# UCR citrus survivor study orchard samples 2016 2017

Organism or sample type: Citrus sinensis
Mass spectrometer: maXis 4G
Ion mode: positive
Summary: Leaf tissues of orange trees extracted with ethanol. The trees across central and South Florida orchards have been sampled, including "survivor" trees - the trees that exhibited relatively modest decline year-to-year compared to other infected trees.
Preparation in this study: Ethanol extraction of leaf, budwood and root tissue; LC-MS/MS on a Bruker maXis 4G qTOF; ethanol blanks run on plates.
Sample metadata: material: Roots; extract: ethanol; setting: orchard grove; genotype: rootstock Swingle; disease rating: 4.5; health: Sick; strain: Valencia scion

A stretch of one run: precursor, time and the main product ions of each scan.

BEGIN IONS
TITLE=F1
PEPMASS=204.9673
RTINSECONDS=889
114.971 25
127.958 9
128.947 10
140.007 9
149.010 9
160.015 29
172.028 42
181.033 9
181.954 11
183.032 27
187.066 9
187.136 10
190.953 11
192.041 100
194.949 9
197.988 14
201.086 10
204.969 15
END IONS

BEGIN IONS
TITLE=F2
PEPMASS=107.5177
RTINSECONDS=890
86.006 48
87.006 24
90.951 14
94.930 10
95.010 100
96.011 24
98.015 45
102.026 9
104.019 29
104.036 12
106.005 11
END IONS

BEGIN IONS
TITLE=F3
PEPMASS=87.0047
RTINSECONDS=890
77.000 24
81.046 39
87.004 100
END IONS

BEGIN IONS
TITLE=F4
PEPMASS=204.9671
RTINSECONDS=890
108.960 7
124.968 8
128.059 4
128.951 7
131.971 5
146.965 5
159.023 4
160.018 15
169.024 16
172.026 21
175.034 6
181.954 6
185.061 18
188.045 5
191.963 5
192.040 100
197.007 5
204.964 12
END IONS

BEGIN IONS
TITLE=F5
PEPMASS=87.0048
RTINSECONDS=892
77.998 17
87.004 100
END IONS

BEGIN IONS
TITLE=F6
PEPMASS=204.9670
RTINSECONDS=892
105.030 4
115.043 4
115.977 4
124.966 7
128.951 10
131.954 4
139.987 6
143.011 5
160.016 17
169.023 7
172.027 23
176.041 5
181.952 7
183.036 7
185.063 23
192.038 100
193.037 5
202.064 4
END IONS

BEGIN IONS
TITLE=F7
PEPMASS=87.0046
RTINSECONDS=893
77.998 100
87.004 83
END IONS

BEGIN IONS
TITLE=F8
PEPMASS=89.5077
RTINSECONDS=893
77.999 5
86.006 5
87.005 100
END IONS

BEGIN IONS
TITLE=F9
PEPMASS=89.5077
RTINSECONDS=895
78.000 6
86.006 7
87.004 100
END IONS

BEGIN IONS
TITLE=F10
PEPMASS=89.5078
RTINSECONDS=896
78.000 7
86.006 8
87.005 100
END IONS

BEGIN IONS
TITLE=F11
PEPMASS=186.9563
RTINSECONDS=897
90.949 15
91.959 10
100.943 11
105.939 22
114.971 11
117.940 14
117.977 11
128.950 9
135.945 23
136.955 19
141.959 12
145.930 14
153.957 13
159.969 27
161.975 14
163.939 41
164.948 10
181.952 100
END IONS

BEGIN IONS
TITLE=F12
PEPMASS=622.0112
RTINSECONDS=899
130.975 50
232.923 70
243.952 42
245.939 41
246.923 100
248.920 51
287.946 42
307.963 56
331.960 39
334.964 64
393.964 77
416.982 45
457.000 40
535.701 40
563.021 44
565.018 44
574.427 50
587.765 51
END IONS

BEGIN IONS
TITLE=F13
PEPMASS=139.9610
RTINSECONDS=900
83.931 14
88.953 7
90.948 39
97.968 98
99.949 33
108.960 21
109.966 11
112.974 7
113.964 100
116.982 9
118.966 8
121.957 7
125.965 7
126.967 14
131.972 37
133.972 6
134.964 8
136.957 12
END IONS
